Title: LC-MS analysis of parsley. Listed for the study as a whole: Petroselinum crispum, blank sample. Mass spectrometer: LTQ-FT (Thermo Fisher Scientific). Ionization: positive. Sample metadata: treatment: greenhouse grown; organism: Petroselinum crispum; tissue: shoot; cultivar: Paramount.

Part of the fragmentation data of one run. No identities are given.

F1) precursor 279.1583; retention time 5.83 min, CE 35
93.074,0.02
123.134,0.04
132.951,0.02
147.174,0.02
148.942,0.47
167.011,0.11
197.066,0.04
201.134,0.04
204.908,1.00
207.111,0.06
219.986,0.04
220.961,0.04
223.106,0.07
224.934,0.02
233.256,0.03
235.002,0.06
243.210,0.03
251.191,0.03
258.710,0.02
261.195,0.25
263.164,0.03

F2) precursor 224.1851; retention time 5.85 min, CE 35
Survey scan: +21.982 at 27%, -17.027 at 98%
178.030,0.04
182.925,0.93
200.858,0.06
207.013,1.00
208.077,0.10

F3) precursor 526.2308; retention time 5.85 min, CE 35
387.191,0.30
481.673,0.22
484.536,0.16
493.964,0.18
499.762,0.18
506.027,0.23
507.886,1.00
517.316,0.62

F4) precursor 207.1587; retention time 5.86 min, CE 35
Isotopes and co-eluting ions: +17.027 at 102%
88.988,0.19
101.028,0.02
106.997,0.02
119.053,0.03
133.035,0.49
145.016,0.35
151.015,1.00
160.957,0.03
179.097,0.03
189.190,0.07
191.001,0.02

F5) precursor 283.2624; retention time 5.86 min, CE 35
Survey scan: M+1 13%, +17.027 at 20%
95.005,0.20
96.953,0.04
107.090,0.06
108.893,0.12
110.946,0.06
120.905,0.09
123.111,0.07
135.121,0.18
137.121,0.06
138.965,0.04
149.080,0.15
151.117,0.07
155.069,0.05
162.911,0.07
165.022,0.04
177.131,0.10
183.107,0.04
184.908,0.04
191.235,0.05
205.133,0.04
213.216,0.06
225.070,0.04
236.863,0.05
241.161,0.04
241.850,0.11
247.201,0.52
265.141,1.00
266.911,0.08

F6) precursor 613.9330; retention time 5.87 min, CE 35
357.330,0.90
359.363,0.78
490.270,0.99
535.892,1.00
567.856,0.52
583.079,0.40
584.703,0.86
596.272,0.53
597.268,0.40

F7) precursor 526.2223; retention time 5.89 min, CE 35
410.406,1.00
438.156,0.63
463.396,0.77
467.369,0.51
479.164,0.74
480.931,0.38
485.044,0.97
489.443,0.24
503.396,0.24
505.997,0.94
507.404,0.36
508.570,0.96

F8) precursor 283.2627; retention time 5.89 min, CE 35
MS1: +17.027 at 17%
92.990,0.03
94.983,0.16
109.060,0.06
121.060,0.10
123.013,0.07
135.126,0.10
139.040,0.03
149.021,0.11
155.035,0.03
157.172,0.04
163.197,0.05
165.201,0.03
167.201,0.02
169.015,0.03
171.089,0.04
177.090,0.05
181.211,0.03
191.134,0.03
199.013,0.02
204.951,0.02
209.173,0.03
213.049,0.05
227.208,0.06
241.228,0.04
242.006,0.03
247.146,0.33
265.243,1.00
267.034,0.06

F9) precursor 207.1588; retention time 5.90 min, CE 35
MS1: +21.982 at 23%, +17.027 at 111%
88.899,0.22
101.020,0.02
107.056,0.03
133.063,0.51
145.045,0.33
151.072,1.00
160.950,0.02
165.923,0.04
189.104,0.11

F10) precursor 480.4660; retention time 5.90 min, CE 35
264.931,0.16
283.919,0.32
306.113,0.17
312.126,0.24
356.187,0.21
379.762,0.44
393.931,0.19
430.824,1.00
433.931,0.46
438.937,0.82
463.323,0.37

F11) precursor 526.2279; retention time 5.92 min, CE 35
418.905,1.00
466.151,0.57
482.792,0.41
484.857,0.50
508.909,0.70

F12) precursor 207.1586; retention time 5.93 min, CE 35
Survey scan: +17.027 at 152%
88.991,0.24
100.901,0.03
133.075,0.52
145.036,0.34
150.982,1.00
189.080,0.11

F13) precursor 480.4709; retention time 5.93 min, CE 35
311.227,0.23
357.293,0.65
402.697,0.29
409.359,0.15
434.995,0.31
436.731,0.94
451.002,0.22
456.911,0.20
462.880,1.00
465.916,0.29

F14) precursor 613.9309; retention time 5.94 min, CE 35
271.213,0.98
356.205,0.85
357.004,0.55
374.831,0.35
416.291,0.42
494.783,0.52
523.437,0.42
567.989,0.52
568.926,0.82
593.533,0.32
594.911,1.00
596.758,0.45

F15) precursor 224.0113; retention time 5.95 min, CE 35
153.138,0.03
178.037,0.04
179.938,0.03
182.832,1.00
204.979,0.02
206.120,0.05
207.046,0.51
208.116,0.11

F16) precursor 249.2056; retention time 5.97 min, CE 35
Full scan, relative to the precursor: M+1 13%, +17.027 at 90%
100.913,0.05
114.908,0.35
116.970,0.09
172.932,1.00
174.915,0.08
193.158,0.04
203.105,0.04
231.045,0.09

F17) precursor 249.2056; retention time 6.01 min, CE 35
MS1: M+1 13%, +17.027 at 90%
100.904,0.04
114.868,0.33
116.867,0.11
172.914,1.00
175.054,0.08
192.943,0.02
230.994,0.08

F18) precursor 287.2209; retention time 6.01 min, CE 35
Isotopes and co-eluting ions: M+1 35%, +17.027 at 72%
91.092,0.06
98.924,0.04
110.967,0.02
124.936,0.13
161.070,0.05
175.016,0.68
186.932,0.12
188.160,0.02
189.070,0.11
192.897,0.05
199.088,0.29
211.228,0.05
225.053,0.44
227.140,0.08
227.941,0.05
231.145,0.07
241.021,0.06
243.829,0.10
245.260,0.15
245.864,0.27
249.155,0.03
259.260,0.18
269.089,1.00
270.202,0.23

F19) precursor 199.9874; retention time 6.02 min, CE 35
158.926,1.00

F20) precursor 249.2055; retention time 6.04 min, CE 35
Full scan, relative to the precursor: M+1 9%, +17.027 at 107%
100.934,0.06
114.983,0.23
116.929,0.13
172.936,1.00
174.836,0.07
231.001,0.07

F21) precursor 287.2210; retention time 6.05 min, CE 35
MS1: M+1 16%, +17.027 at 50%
99.100,0.16
111.049,0.21
119.050,0.05
123.154,0.05
124.971,0.24
147.057,0.11
159.053,0.05
161.107,0.15
163.038,0.16
170.143,0.04
174.822,1.00
176.966,0.05
187.021,0.05
189.075,0.20
199.127,0.15
211.019,0.04
212.891,0.06
222.978,0.40
225.034,0.67
231.165,0.05
241.012,0.20
243.030,0.07
245.812,0.35
259.933,0.07
269.055,0.98
270.098,0.15

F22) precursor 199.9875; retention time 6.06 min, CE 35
158.982,1.00

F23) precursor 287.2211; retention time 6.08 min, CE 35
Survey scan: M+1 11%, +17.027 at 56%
109.086,0.03
110.910,0.14
112.879,0.02
124.849,0.13
173.083,0.05
175.006,0.45
175.806,0.08
176.996,0.03
182.850,0.04
186.884,0.18
189.179,0.16
190.019,0.05
190.799,0.05
201.077,0.02
203.073,0.09
213.991,0.05
222.846,0.21
225.087,0.15
228.952,0.10
232.892,0.03
241.087,0.03
245.976,0.35
246.962,0.07
250.745,0.07
259.249,0.15
263.735,0.09
269.027,1.00
269.945,0.20

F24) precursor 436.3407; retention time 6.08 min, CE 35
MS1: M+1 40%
149.035,0.03
391.008,1.00
418.939,0.02

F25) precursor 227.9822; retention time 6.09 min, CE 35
186.951,1.00
192.866,0.02
209.171,0.04
210.154,0.03

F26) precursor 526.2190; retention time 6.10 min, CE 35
380.294,0.31
395.956,0.39
479.843,0.31
484.504,1.00
485.148,0.19
507.851,0.58
508.959,0.69

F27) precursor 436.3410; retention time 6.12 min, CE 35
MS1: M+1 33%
390.923,1.00
394.867,0.03

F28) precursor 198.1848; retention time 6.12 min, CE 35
66.914,0.19
69.033,0.48
71.087,0.12
71.977,0.19
78.907,0.15
81.028,0.41
82.943,0.86
85.019,0.09
85.965,0.21
93.026,0.50
94.990,0.48
96.978,1.00
100.020,0.39
107.031,0.61
108.975,0.14
109.910,0.09
110.997,0.25
114.077,0.36
121.068,0.56
124.011,0.09
125.058,0.22
127.998,0.30
135.043,0.12
142.136,0.09
156.144,0.26
156.872,0.20
163.164,0.18
180.146,0.18

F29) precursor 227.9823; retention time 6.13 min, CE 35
186.950,1.00
191.083,0.04
209.056,0.04
210.131,0.03

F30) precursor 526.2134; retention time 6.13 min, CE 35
466.825,0.51
481.153,0.45
484.532,1.00
507.764,0.32
509.375,0.40

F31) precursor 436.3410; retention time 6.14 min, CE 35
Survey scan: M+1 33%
326.879,0.03
390.057,0.03
390.992,0.19
392.031,1.00
418.988,0.08

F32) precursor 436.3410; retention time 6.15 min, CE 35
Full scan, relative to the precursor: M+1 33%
278.799,0.02
390.268,0.04
390.933,1.00

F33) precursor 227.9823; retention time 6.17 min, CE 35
186.874,1.00
191.210,0.02
209.129,0.04
210.034,0.05

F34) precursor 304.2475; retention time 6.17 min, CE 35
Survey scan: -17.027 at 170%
199.191,0.07
219.010,0.05
240.746,0.04
244.987,0.06
258.134,0.21
259.074,0.18
262.841,0.70
263.933,0.17
280.716,0.21
283.244,0.03
286.107,0.27
286.814,1.00
292.278,0.06

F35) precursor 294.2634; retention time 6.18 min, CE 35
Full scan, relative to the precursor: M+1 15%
249.062,1.00
252.937,0.05
275.964,0.03

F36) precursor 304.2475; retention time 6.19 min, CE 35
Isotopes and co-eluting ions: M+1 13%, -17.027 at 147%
199.175,0.09
200.199,0.03
216.244,0.02
218.749,0.07
246.066,0.03
256.288,0.02
257.990,0.04
258.990,0.07
262.906,0.43
263.912,0.12
269.188,0.02
273.912,0.03
280.878,0.07
286.799,1.00

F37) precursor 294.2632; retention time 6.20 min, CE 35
234.965,0.04
249.002,1.00
253.022,0.04
275.975,0.02

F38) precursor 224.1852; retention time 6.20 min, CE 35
177.861,0.05
182.949,0.88
200.804,0.07
203.872,0.02
207.048,1.00
208.056,0.10

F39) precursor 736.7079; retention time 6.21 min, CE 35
422.960,0.96
440.194,0.26
595.247,0.48
608.075,0.32
690.734,1.00
694.883,0.44
721.742,0.47

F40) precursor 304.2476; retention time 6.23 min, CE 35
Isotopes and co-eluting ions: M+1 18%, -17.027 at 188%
199.054,0.09
214.067,0.03
218.868,0.06
226.772,0.03
258.982,0.10
262.814,0.55
263.948,0.14
276.130,0.02
283.177,0.03
286.028,0.21
286.908,1.00

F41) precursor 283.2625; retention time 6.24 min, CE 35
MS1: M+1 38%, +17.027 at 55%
80.973,0.05
92.994,0.04
95.044,0.13
96.959,0.06
109.091,0.11
110.896,0.07
120.993,0.12
122.915,0.06
135.011,0.18
137.062,0.03
149.048,0.11
151.109,0.07
163.039,0.09
165.018,0.07
167.021,0.05
169.101,0.03
177.205,0.04
181.046,0.04
185.033,0.04
191.034,0.06
195.021,0.03
213.013,0.03
237.105,0.04
241.947,0.03
247.245,0.47
254.963,0.04
265.236,1.00
266.187,0.07

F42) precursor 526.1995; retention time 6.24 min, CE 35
435.739,1.00
445.486,0.38
467.361,0.67
479.997,0.28
484.908,0.61
498.563,0.48
508.989,0.41

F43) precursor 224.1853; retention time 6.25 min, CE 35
178.140,0.04
182.850,0.87
200.792,0.05
207.066,1.00
208.005,0.14
210.005,0.03

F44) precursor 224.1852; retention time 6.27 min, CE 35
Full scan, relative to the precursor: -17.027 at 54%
178.066,0.03
182.859,0.94
200.775,0.07
207.020,1.00
208.103,0.12

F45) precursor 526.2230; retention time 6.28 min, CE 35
339.000,0.52
361.392,0.79
413.939,0.41
427.942,0.33
467.364,1.00
507.896,0.56
508.711,0.82
516.655,0.52

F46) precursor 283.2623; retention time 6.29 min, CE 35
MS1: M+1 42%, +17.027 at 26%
80.984,0.04
85.112,0.03
93.011,0.03
94.943,0.25
97.043,0.08
107.128,0.06
108.989,0.16
111.039,0.06
120.945,0.15
129.133,0.02
135.078,0.26
137.079,0.07
139.145,0.03
149.088,0.19
151.159,0.04
155.111,0.05
156.905,0.03
163.182,0.08
169.046,0.04
171.085,0.04
177.179,0.11
191.207,0.03
213.204,0.10
237.011,0.07
241.016,0.03
241.974,0.05
247.289,0.58
265.169,1.00

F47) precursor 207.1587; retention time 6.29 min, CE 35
88.975,0.22
101.069,0.03
107.019,0.03
118.913,0.02
132.951,0.50
136.951,0.02
145.082,0.28
151.061,1.00
160.838,0.03
165.973,0.03
189.037,0.10

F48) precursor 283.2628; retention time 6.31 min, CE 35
92.948,0.06
94.933,0.19
97.023,0.03
107.110,0.09
109.034,0.09
121.029,0.14
123.078,0.07
134.990,0.22
143.047,0.02
149.128,0.17
151.096,0.07
157.127,0.03
165.012,0.08
171.041,0.02
177.163,0.06
185.014,0.02
191.075,0.07
213.159,0.03
224.928,0.05
241.306,0.10
242.067,0.05
247.311,0.42
259.970,0.02
265.309,1.00
267.092,0.05

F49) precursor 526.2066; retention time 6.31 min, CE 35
274.120,0.35
453.844,0.84
482.234,0.39
507.938,1.00

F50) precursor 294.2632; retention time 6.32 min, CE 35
173.046,0.03
249.092,1.00
252.719,0.07
276.034,0.08

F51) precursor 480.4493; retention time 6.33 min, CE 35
305.999,0.25
322.712,0.23
334.821,0.33
382.051,1.00
420.897,0.27
431.092,0.21
434.075,0.65
436.821,0.17
439.021,0.47
461.819,0.33
462.854,0.15
